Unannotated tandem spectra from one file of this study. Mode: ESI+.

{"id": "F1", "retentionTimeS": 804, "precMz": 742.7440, "mz_array": [138.043,215.205,225.875,241.829,448.809,510.768,528.778,529.054,543.635,546.789,556.210], "intensity_array": [7,9,8,8,9,65,100,9,9,82,10]}

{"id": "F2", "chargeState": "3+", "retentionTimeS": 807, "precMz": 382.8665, "mz_array": [142.948,164.930,244.896,262.907,266.878,284.889,346.844,364.854], "intensity_array": [8,66,7,19,44,100,5,5]}

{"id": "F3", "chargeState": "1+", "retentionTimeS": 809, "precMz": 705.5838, "mz_array": [53.079,81.938,147.949,293.235,447.263,569.005,705.583], "intensity_array": [1,1,1,1,1,1,100]}

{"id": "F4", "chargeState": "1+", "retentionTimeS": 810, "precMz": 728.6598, "mz_array": [55.286,59.204,62.938,68.648,91.367,98.903,102.268,143.017,205.465,212.314,227.707], "intensity_array": [23,24,23,23,100,29,29,27,32,27,28]}

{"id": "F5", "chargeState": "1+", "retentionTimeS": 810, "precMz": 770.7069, "mz_array": [88.112], "intensity_array": [100]}

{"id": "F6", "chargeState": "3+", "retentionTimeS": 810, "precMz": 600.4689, "mz_array": [133.086,177.112,284.889,386.838,404.848,415.255,600.470], "intensity_array": [15,11,8,27,100,27,8]}

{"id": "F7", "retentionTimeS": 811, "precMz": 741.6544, "mz_array": [59.061,60.081,145.871,318.956], "intensity_array": [100,5,4,4]}

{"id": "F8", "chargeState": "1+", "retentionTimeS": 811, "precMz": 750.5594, "mz_array": [88.112], "intensity_array": [100]}

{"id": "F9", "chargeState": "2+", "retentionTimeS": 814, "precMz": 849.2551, "mz_array": [153.301,186.285,223.064,225.044,237.080,238.080,281.052,285.011,299.063,300.064,355.070,356.071,357.070,359.029,360.032,371.102,429.092,430.091,490.459,622.766,1138.439,1158.475], "intensity_array": [6,5,17,7,100,12,10,15,50,14,94,36,9,62,15,11,35,8,9,9,11,11]}

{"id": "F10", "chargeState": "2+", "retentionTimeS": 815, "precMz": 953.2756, "mz_array": [223.064,225.043,281.052,285.009,286.011,299.062,300.064,341.019,355.070,356.072,357.069,359.028,360.031,361.028,371.101,429.091,430.090], "intensity_array": [14,12,12,29,6,38,10,12,100,29,11,42,10,4,19,25,6]}

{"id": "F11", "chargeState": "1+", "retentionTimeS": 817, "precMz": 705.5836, "mz_array": [50.975,165.942,178.126,433.355,542.019,632.014,705.584], "intensity_array": [2,3,3,3,3,3,100]}

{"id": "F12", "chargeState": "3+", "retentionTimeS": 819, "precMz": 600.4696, "mz_array": [133.086,177.112,284.889,382.868,386.838,404.848,415.254,600.473], "intensity_array": [19,11,9,5,32,100,31,5]}

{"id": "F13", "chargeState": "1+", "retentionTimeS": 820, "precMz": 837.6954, "mz_array": [59.050,132.005,135.827,140.895,189.886,206.067,348.763,540.701,837.690], "intensity_array": [7,9,9,8,10,9,9,10,100]}

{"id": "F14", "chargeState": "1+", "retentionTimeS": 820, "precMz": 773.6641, "mz_array": [55.932,83.949,103.980,122.992,132.888,473.788,773.664], "intensity_array": [8,9,9,10,9,10,100]}

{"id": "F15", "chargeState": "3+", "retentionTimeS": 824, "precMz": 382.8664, "mz_array": [142.948,164.930,244.897,262.907,266.878,284.889,346.845,364.854], "intensity_array": [8,65,6,19,42,100,4,4]}

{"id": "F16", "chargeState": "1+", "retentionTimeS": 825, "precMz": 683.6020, "mz_array": [50.902,55.018,89.006,115.021,133.070,143.016,232.871,240.113,360.387,627.870], "intensity_array": [4,12,22,12,5,100,5,5,5,7]}

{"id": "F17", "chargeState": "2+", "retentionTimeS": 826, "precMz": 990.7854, "mz_array": [149.045,223.065,225.043,239.094,281.050,285.009,299.061,300.065,301.060,341.018,355.070,355.111,356.071,357.069,359.029,360.031,361.028,371.102,429.089,430.090], "intensity_array": [4,11,15,4,6,26,40,10,4,6,100,5,36,15,46,14,7,15,23,6]}

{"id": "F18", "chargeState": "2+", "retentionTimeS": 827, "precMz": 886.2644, "mz_array": [221.085,223.064,225.044,237.079,238.081,239.076,281.050,285.010,286.011,299.062,311.101,355.070,356.071,357.069,359.029,371.101,415.041,429.090,430.090,672.689,1077.616,1572.943], "intensity_array": [6,28,11,83,12,7,9,32,6,52,6,100,43,28,42,11,7,34,9,11,7,7]}

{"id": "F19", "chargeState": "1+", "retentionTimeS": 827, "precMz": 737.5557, "mz_array": [63.939,74.097,87.917,133.025,159.206,277.796,737.554], "intensity_array": [4,3,4,4,4,4,100]}

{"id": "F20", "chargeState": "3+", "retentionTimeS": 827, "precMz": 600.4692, "mz_array": [133.086,177.112,284.889,386.837,404.848,415.254,600.473], "intensity_array": [21,10,11,30,100,37,9]}

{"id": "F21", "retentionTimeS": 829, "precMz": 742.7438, "mz_array": [55.060,79.895,91.083,304.158,426.828,510.766,528.777,546.793], "intensity_array": [4,5,4,6,6,32,100,48]}

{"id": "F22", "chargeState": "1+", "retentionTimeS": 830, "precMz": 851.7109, "mz_array": [63.342,65.548,66.761,72.434,74.264,79.213,91.374,105.843,147.516,474.272,851.709], "intensity_array": [7,8,7,7,10,8,13,8,8,11,100]}

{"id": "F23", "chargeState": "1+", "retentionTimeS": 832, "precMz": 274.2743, "mz_array": [198.231,274.274], "intensity_array": [1,100]}

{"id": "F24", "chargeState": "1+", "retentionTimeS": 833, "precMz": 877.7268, "mz_array": [222.815,451.117,543.984,735.441,877.729], "intensity_array": [7,10,8,8,100]}

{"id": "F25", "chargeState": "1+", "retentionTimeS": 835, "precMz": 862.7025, "mz_array": [60.081,127.025,384.149,506.567,550.759,828.125], "intensity_array": [60,41,46,47,100,53]}

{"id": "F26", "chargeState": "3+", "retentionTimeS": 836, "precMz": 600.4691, "mz_array": [133.086,177.112,284.888,386.837,404.847,415.255,600.470], "intensity_array": [20,12,9,29,100,42,13]}

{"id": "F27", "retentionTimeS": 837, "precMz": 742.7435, "mz_array": [68.953,109.096,222.117,408.818,426.831,510.766,528.778,546.790,608.734,720.746], "intensity_array": [5,6,6,8,12,35,100,84,7,7]}

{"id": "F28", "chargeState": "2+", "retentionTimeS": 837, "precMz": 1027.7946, "mz_array": [149.045,223.063,225.043,239.096,281.051,285.010,286.010,299.061,300.063,341.018,355.070,356.071,357.069,359.029,360.029,361.028,371.101,372.103,415.037,429.089,430.090], "intensity_array": [7,12,11,4,10,30,8,39,13,13,100,34,19,52,18,9,19,7,6,25,12]}

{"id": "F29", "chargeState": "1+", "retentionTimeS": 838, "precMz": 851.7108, "mz_array": [60.081,215.754,326.733,540.826,597.481,851.708], "intensity_array": [7,5,5,6,8,100]}

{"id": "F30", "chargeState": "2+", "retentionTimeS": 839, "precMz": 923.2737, "mz_array": [223.064,225.043,237.080,238.080,239.096,281.052,285.009,299.062,300.061,341.018,355.070,356.071,357.070,359.029,360.029,371.102,372.105,429.090,528.845,832.998], "intensity_array": [16,15,77,13,5,14,30,49,11,7,100,30,13,39,8,12,6,19,4,4]}

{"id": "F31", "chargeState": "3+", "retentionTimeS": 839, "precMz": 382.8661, "mz_array": [142.948,164.930,244.896,262.907,266.878,284.889,364.854], "intensity_array": [7,66,7,17,43,100,5]}

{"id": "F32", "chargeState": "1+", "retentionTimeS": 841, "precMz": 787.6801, "mz_array": [68.979,79.013,248.042,303.230,537.912,787.674], "intensity_array": [7,7,9,9,9,100]}

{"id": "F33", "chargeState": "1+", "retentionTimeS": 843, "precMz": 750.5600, "mz_array": [88.112], "intensity_array": [100]}

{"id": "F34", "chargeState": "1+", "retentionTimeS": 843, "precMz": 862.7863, "mz_array": [141.905,172.209,568.766,630.711,666.745], "intensity_array": [21,21,100,33,28]}

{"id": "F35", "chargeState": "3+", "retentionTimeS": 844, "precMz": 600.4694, "mz_array": [133.086,177.112,284.889,386.837,404.848,415.253,600.470], "intensity_array": [15,11,5,21,100,30,12]}

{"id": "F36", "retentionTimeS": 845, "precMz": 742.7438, "mz_array": [101.999,124.078,162.950,448.811,510.766,528.778,546.787], "intensity_array": [4,4,5,8,43,100,54]}

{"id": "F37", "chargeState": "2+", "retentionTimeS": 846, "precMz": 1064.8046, "mz_array": [225.043,266.999,281.052,285.008,299.062,300.063,341.021,355.070,355.111,356.070,357.069,359.030,360.027,361.029,371.103,415.038,429.086], "intensity_array": [5,4,5,35,33,7,5,100,6,28,18,55,13,6,15,4,22]}

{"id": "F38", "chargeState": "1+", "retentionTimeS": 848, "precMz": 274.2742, "mz_array": [91.367,106.086,251.074,274.274], "intensity_array": [3,1,1,100]}

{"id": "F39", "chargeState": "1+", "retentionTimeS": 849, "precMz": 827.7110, "mz_array": [136.980,405.261,827.711], "intensity_array": [4,4,100]}

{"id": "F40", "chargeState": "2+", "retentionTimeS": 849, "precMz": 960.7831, "mz_array": [223.065,225.044,237.080,238.080,285.009,299.062,300.062,301.061,355.070,356.071,357.069,359.030,360.030,361.027,371.102,372.104,415.039,429.091,430.091,648.738,666.750,1903.980], "intensity_array": [13,7,90,20,39,59,17,7,100,36,24,47,9,6,20,6,6,22,7,8,25,6]}

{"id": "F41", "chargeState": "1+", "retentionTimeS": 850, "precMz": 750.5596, "mz_array": [88.112,732.752], "intensity_array": [100,10]}

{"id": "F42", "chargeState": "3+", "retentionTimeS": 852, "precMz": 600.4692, "mz_array": [133.086,177.112,284.889,386.836,404.848,415.254,600.468], "intensity_array": [20,13,9,27,100,43,10]}

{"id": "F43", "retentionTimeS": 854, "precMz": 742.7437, "mz_array": [59.049,70.035,235.002,239.246,310.002,408.818,426.832,448.811,462.832,492.755,507.523,510.766,528.776,546.790,615.243], "intensity_array": [5,6,6,6,5,8,9,10,7,8,7,36,100,49,8]}

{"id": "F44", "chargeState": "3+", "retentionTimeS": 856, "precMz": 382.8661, "mz_array": [142.948,164.930,244.896,262.907,266.878,284.889,364.855], "intensity_array": [8,65,6,18,44,100,5]}

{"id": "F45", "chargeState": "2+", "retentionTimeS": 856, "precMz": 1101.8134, "mz_array": [223.064,225.043,239.096,281.052,285.010,286.011,299.062,300.063,341.020,355.070,356.070,357.069,359.028,360.029,371.102,372.102,429.088,430.090,431.089,445.122], "intensity_array": [8,9,4,9,27,9,38,10,10,100,37,14,42,17,12,6,24,12,6,7]}

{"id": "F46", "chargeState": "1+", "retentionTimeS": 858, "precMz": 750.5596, "mz_array": [88.112], "intensity_array": [100]}

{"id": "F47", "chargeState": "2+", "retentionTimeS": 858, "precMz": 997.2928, "mz_array": [149.045,223.063,225.044,237.079,238.081,281.050,285.010,286.011,299.062,300.064,341.018,355.070,356.070,357.069,359.029,360.031,371.103,372.103,429.088,430.091], "intensity_array": [4,13,11,76,13,6,31,5,47,6,6,100,29,6,38,6,17,5,25,10]}

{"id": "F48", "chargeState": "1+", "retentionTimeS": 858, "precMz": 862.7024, "mz_array": [106.932,125.026,188.009,189.233,264.007,563.504,568.767,591.535,603.536,630.725], "intensity_array": [15,18,18,18,16,100,63,19,20,19]}

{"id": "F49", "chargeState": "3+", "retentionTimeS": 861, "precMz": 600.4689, "mz_array": [133.086,177.112,284.890,371.229,386.837,404.848,415.254,600.472], "intensity_array": [20,11,11,4,30,100,37,10]}

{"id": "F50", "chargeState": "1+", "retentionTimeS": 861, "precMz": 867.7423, "mz_array": [84.996,93.047,146.996,282.898,285.180,295.761,692.842,867.745], "intensity_array": [6,7,6,8,8,7,8,100]}

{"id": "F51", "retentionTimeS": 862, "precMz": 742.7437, "mz_array": [54.022,64.925,93.889,137.914,208.160,232.807,408.822,428.119,510.767,528.778,546.790,694.414], "intensity_array": [5,5,5,5,6,5,9,6,47,100,54,6]}

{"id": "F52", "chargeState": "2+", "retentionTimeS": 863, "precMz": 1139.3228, "mz_array": [223.064,225.042,267.000,285.010,286.011,299.062,300.063,301.060,341.019,355.071,356.071,357.070,359.028,360.030,361.028,371.102,372.102,429.090,430.090,431.087], "intensity_array": [6,6,5,30,5,42,8,5,4,100,39,21,49,22,7,15,5,23,13,6]}

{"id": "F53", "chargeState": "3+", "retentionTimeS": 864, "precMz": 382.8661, "mz_array": [142.948,164.930,244.897,262.907,266.878,284.889,364.855], "intensity_array": [8,59,5,18,42,100,6]}

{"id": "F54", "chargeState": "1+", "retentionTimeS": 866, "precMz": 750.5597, "mz_array": [88.112,91.375], "intensity_array": [100,6]}

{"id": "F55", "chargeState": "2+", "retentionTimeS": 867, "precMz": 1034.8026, "mz_array": [223.064,225.043,237.080,238.080,239.097,281.052,285.010,286.011,299.062,300.061,301.060,341.018,355.070,356.071,357.069,359.028,360.030,361.030,371.103,429.090,430.092,431.090], "intensity_array": [10,17,93,10,7,8,30,8,53,15,10,8,100,47,24,48,23,6,17,26,10,6]}

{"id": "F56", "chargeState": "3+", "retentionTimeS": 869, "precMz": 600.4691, "mz_array": [133.086,177.112,284.890,386.837,404.848,415.253,600.475], "intensity_array": [21,15,5,30,100,39,5]}

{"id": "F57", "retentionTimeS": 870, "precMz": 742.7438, "mz_array": [143.156,245.726,283.149,426.830,510.771,528.779,540.517,546.790], "intensity_array": [6,7,7,20,39,100,6,75]}

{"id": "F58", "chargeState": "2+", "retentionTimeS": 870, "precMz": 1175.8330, "mz_array": [223.063,225.043,239.094,266.999,281.050,285.010,286.010,299.062,300.062,341.019,355.070,356.071,357.069,359.029,360.030,361.029,371.102,372.105,415.038,429.090,430.092,431.087], "intensity_array": [6,13,4,4,5,32,5,39,10,14,100,31,17,55,12,4,16,4,9,19,12,4]}

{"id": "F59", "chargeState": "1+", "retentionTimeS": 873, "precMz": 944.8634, "mz_array": [76.627,84.596,117.701,161.653,179.581,461.421,461.621], "intensity_array": [76,83,82,78,100,97,98]}

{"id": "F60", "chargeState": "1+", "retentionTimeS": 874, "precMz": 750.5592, "mz_array": [88.112], "intensity_array": [100]}

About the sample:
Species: Homo sapiens
Instrument: Thermo Q Exactive Orbitrap
Preparation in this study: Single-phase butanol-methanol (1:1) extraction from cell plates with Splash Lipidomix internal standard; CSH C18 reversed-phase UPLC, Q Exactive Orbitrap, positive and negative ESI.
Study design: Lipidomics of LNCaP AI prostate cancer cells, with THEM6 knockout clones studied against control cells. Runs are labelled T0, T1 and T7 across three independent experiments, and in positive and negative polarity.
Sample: material: LNCaP AI cells; extract: butanol-methanol (1:1); method: positive polarity, reversed-phase C18; chromatography: Reversed phase; Acquity CSH C18 (100 x 2.1mm, 1.7um)
Project: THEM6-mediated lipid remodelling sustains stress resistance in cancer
